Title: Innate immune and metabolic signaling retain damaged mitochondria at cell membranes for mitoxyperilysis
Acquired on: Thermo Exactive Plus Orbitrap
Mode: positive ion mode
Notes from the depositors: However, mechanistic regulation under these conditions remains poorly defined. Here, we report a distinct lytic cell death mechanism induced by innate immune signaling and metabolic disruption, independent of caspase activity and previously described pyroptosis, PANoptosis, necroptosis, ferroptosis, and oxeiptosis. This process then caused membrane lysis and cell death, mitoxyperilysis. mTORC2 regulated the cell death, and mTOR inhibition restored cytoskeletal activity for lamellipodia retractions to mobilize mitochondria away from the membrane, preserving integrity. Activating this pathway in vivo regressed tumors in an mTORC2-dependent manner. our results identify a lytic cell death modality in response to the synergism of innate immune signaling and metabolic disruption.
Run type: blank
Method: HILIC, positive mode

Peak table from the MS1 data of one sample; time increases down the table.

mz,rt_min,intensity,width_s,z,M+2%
172.9793,22.37,3.4e5,12,-,-
90.9765,22.37,3.4e5,10,-,-
178.8988,22.37,3.2e5,10,-,-
142.9004,22.37,3.0e5,10,-,-
770.5305,22.37,2.7e5,19,-,-
772.5281,22.37,2.6e5,12,-,-
193.1309,22.37,2.5e5,10,-,-
146.0187,22.37,2.5e5,7,-,-
365.1922,22.37,2.5e5,10,-,-
238.8540,22.37,2.4e5,10,-,-
180.8958,22.37,2.3e5,10,-,-
767.5727,22.37,2.2e5,22,-,-
374.9615,22.37,2.0e5,10,-,-
236.8570,22.37,1.9e5,10,-,-
760.6201,22.37,1.8e5,38,-,-
209.1151,22.37,1.8e5,12,-,-
538.9680,22.37,1.7e5,12,-,-
441.2965,22.37,1.4e5,41,-,-
302.8284,22.37,1.3e5,10,-,-
144.9846,22.37,1.3e5,10,-,-
456.9645,22.37,1.2e5,10,-,-
296.8122,22.37,1.1e5,17,-,-
294.8156,22.37,9.0e4,10,-,-
304.8255,22.37,8.9e4,22,-,-
228.9830,22.37,7.7e4,22,-,-
163.1874,22.45,1.4e5,112,-,-
97.0647,22.57,1.3e5,165,-,-
208.9906,22.61,8.9e4,56,-,-
196.0038,22.70,1.4e6,15,1,-
172.9878,22.70,1.3e6,17,-,-
196.9507,22.70,1.2e6,10,-,-
153.9789,22.70,1.2e6,7,-,-
177.9805,22.70,1.1e6,22,-,-
131.9297,22.70,9.8e5,10,-,-
172.9563,22.70,9.1e5,10,-,-
215.0111,22.70,8.9e5,10,-,-
132.9582,22.70,7.6e5,7,-,-
278.9531,22.70,6.9e5,12,-,-
214.9873,22.70,6.1e5,7,-,-
98.5120,22.70,5.2e5,15,-,-
114.9474,22.70,4.6e5,7,-,-
232.9977,22.70,4.1e5,7,-,-
111.9843,22.70,4.1e5,7,-,-
191.9952,22.70,4.1e5,10,-,-
195.0053,22.70,3.6e5,15,-,-
199.9989,22.70,3.3e5,12,-,-
214.0142,22.70,2.9e5,15,-,-
202.9940,22.70,2.8e5,22,-,-
195.9538,22.70,2.7e5,12,-,-
99.5121,22.70,2.7e5,17,-,-
130.9328,22.70,2.2e5,12,-,-
217.0114,22.70,2.2e5,98,-,-
115.9640,22.70,1.6e5,32,-,-
171.9593,22.70,1.5e5,10,-,-
200.9464,22.70,1.5e5,77,-,-
176.9520,22.70,1.5e5,12,-,-
176.9537,22.70,1.4e5,15,-,-
239.9772,22.70,1.2e5,15,-,-
203.0323,22.70,1.1e5,130,-,-
190.9983,22.70,1.1e5,20,-,-
100.5099,22.70,1.1e5,17,-,-
163.9669,22.70,8.2e4,24,-,-
201.9970,22.70,8.0e4,19,-,-
139.9878,22.74,1.3e6,12,-,-
271.2625,22.74,1.2e6,12,-,-
116.9718,22.74,8.5e5,12,-,-
158.9725,22.74,7.1e5,12,-,-
131.9613,22.74,7.0e5,12,-,-
98.9612,22.74,5.7e5,12,-,-
141.9833,22.74,5.4e5,12,-,-
118.9673,22.74,4.3e5,12,-,-
103.0865,22.74,3.1e5,15,-,-
126.9674,22.74,2.8e5,10,-,-
100.9567,22.74,2.6e5,12,-,-
176.9829,22.74,2.5e5,12,-,-
113.9507,22.74,2.2e5,15,-,-
99.0552,22.74,2.1e5,10,-,-
134.9585,22.74,1.9e5,12,-,-
135.9256,22.74,1.7e5,15,-,-
160.9705,22.74,1.3e5,17,-,-
116.9478,22.74,1.3e5,15,-,-
279.0730,22.74,1.3e5,20,-,-
113.9848,22.74,9.4e4,17,-,-
156.9906,22.74,8.9e4,89,-,-
151.9408,22.74,8.0e4,12,-,-
72.0808,22.78,6.5e5,10,-,-
185.1646,22.78,1.4e5,24,-,-
146.1651,22.78,8.1e4,24,-,-
87.0916,22.82,1.4e6,15,-,-
102.0549,22.82,7.7e5,15,-,-
119.0815,22.82,2.6e5,12,-,-
279.2311,22.82,8.7e4,39,-,-
297.2416,22.82,7.7e4,20,-,-
156.9484,22.86,1.9e5,51,-,-
271.2261,22.86,8.4e4,200,-,-
128.9534,22.90,1.1e6,15,-,-
163.1880,22.94,1.4e5,27,-,-
163.0787,22.94,9.8e4,17,-,-
108.0806,23.06,1.6e5,315,-,-
87.0916,23.10,1.6e6,15,-,-
98.0712,23.10,1.5e6,10,-,-
102.0549,23.10,1.5e6,15,-,-
100.0630,23.10,5.2e5,15,-,-
85.0396,23.10,4.4e5,15,-,-
123.0793,23.10,3.6e5,15,-,-
179.0925,23.10,3.5e5,15,-,-
140.0818,23.10,2.2e5,32,-,-
99.0552,23.10,1.8e5,12,-,-
183.1014,23.10,1.4e5,54,-,-
99.0797,23.10,1.1e5,27,-,-
177.0869,23.10,7.5e4,15,-,-
205.1432,23.18,8.2e4,1218,-,-
136.1120,23.18,8.1e4,122,-,-
197.0006,23.23,9.7e5,22,1,-
179.0351,23.23,3.7e5,27,-,-
80.9478,23.23,2.9e5,56,-,-
94.0651,23.23,1.5e5,1254,-,-
163.0778,23.23,1.4e5,66,-,-
123.0802,23.35,2.1e5,32,-,-
99.0802,23.35,9.9e4,32,-,-
191.1276,23.47,3.3e5,357,-,-
61.0286,23.51,1.4e5,12,-,-
126.1025,23.59,4.2e5,64,-,-
142.0974,23.59,1.2e5,73,-,-
114.0661,23.59,7.7e4,271,-,-
101.0709,23.76,1.1e6,49,-,-
86.0838,23.76,9.1e4,325,-,-
100.0868,23.76,8.2e4,274,-,-
304.2474,23.80,7.8e4,856,-,-
163.1873,23.88,1.5e5,98,-,-
87.0552,23.92,1.9e5,603,-,-
204.1591,23.96,1.7e5,1157,-,-
163.1883,24.04,1.1e5,17,-,-
163.1549,24.20,8.9e4,37,-,-
61.0286,24.25,1.0e5,707,-,-
103.0865,24.33,5.0e5,566,-,-
117.0657,24.33,1.7e5,376,-,-
255.9634,24.33,9.4e4,71,-,-
83.0603,24.37,5.6e5,734,-,-
177.0869,24.57,1.1e5,403,-,-
103.0582,24.57,8.3e4,1055,-,-
82.0263,24.65,7.7e4,276,-,-
231.1374,24.77,8.5e4,875,-,-
163.1874,24.98,1.5e5,95,-,-
163.0785,24.98,1.2e5,85,-,-
236.0735,25.18,9.3e4,1069,-,-
131.0814,25.30,7.9e4,330,-,-
187.1327,25.34,5.5e5,1087,-,-
139.1229,25.34,9.2e4,420,-,-
181.0856,25.71,9.6e4,1096,-,-
223.0632,25.79,7.9e4,169,-,-
215.9950,26.00,7.6e4,271,-,-
151.9852,26.12,1.3e5,366,-,-
174.9880,26.12,1.3e5,237,-,-
277.0726,26.12,9.3e4,251,-,-
215.1275,26.24,8.1e4,773,-,-
156.9747,26.28,1.7e5,252,-,-
163.1116,26.28,8.8e4,17,-,-
98.5119,26.48,9.0e4,151,-,-
132.9582,26.52,7.2e5,283,-,-
232.9976,26.52,4.9e5,203,-,-
214.9872,26.52,2.9e5,315,-,-
172.9769,26.52,1.6e5,300,-,-
113.9636,26.52,1.3e5,232,-,-
255.9634,26.52,8.8e4,164,-,-
160.0054,26.52,8.0e4,188,-,-
190.9873,26.65,2.7e5,256,-,-
529.8893,26.77,3.1e5,27,-,-
547.9002,26.77,2.2e5,66,-,-
195.9910,26.77,1.4e5,405,-,-
179.9780,26.77,1.4e5,374,-,-
150.9687,26.93,8.5e4,398,-,-
171.9893,26.97,1.8e5,195,-,-
163.1546,27.09,7.8e4,46,-,-
163.1883,27.18,1.1e5,15,-,-
191.9713,27.30,3.3e5,278,-,-
200.1724,27.30,8.4e4,271,-,-
233.0214,27.30,7.6e4,132,-,-
163.1117,27.34,9.4e4,34,-,-
129.1273,27.46,1.4e5,1126,-,-
253.1792,27.46,7.9e4,1075,-,-
84.0443,27.62,1.6e5,1118,-,-
142.0348,27.79,1.9e5,107,-,-
124.0243,27.83,1.1e5,76,-,-
160.0456,28.03,8.4e4,103,-,-
163.1116,28.19,8.7e4,34,-,-
174.9875,28.32,8.3e4,22,-,-
163.0785,28.72,1.3e5,88,-,-
223.0632,28.76,7.7e4,63,-,-
163.1119,28.84,9.4e4,27,-,-
163.1874,28.89,1.5e5,210,-,-
199.0963,29.01,8.6e4,1077,-,-
124.0968,29.05,9.6e4,1133,-,-
221.1532,29.05,7.5e4,775,-,-
176.9965,29.09,1.9e5,383,-,-
193.9956,29.13,3.6e5,381,-,-
191.9952,29.13,2.4e5,49,-,-
98.5120,29.13,1.0e5,37,-,-
219.0185,29.13,8.4e4,41,-,-
175.0010,29.17,4.9e5,376,-,-
